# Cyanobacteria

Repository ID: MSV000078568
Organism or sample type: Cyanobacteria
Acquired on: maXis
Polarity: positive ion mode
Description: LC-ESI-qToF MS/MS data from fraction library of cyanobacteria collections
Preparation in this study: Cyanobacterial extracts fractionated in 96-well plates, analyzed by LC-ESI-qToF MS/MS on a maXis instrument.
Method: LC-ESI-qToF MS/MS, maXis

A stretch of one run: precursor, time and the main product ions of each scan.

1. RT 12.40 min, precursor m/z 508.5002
{{256.2629, 1.00} {270.3144, 0.33} {271.3095, 0.25} {284.2932, 0.69} {401.0483, 0.20} {409.8269, 0.23} {439.1494, 0.30} {439.2482, 0.22} {466.4882, 0.21} {490.5270, 0.22} {505.3264, 0.23} {505.5138, 0.36} {505.7132, 0.20} {506.2816, 0.23}}

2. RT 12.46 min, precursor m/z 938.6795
{{158.9656, 0.12} {226.9503, 1.00} {242.9260, 0.08} {294.9349, 0.13} {362.9286, 0.27} {430.9081, 0.15} {498.9048, 0.11} {562.8701, 0.08} {566.8845, 0.16} {708.8129, 0.08} {770.8509, 0.12} {804.8413, 0.09} {864.1389, 0.08} {934.5581, 0.09}}

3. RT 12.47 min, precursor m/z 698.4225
{{158.9657, 0.15} {226.9537, 1.00} {294.9370, 0.15} {308.1979, 0.08} {353.9017, 0.08} {360.2941, 0.08} {362.9218, 0.41} {420.8762, 0.08} {427.9082, 0.08} {430.9137, 0.51} {472.9080, 0.08} {498.8992, 0.23} {566.8926, 0.31} {634.8839, 0.08}}

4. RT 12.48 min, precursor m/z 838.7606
{{158.9641, 0.20} {175.1163, 0.07} {226.9540, 1.00} {294.9443, 0.10} {362.9278, 0.15} {430.9145, 0.29} {498.9085, 0.07} {566.8857, 0.14} {634.8665, 0.15} {702.8629, 0.23} {704.8696, 0.05} {770.8553, 0.18} {798.3023, 0.06} {800.3160, 0.09}}
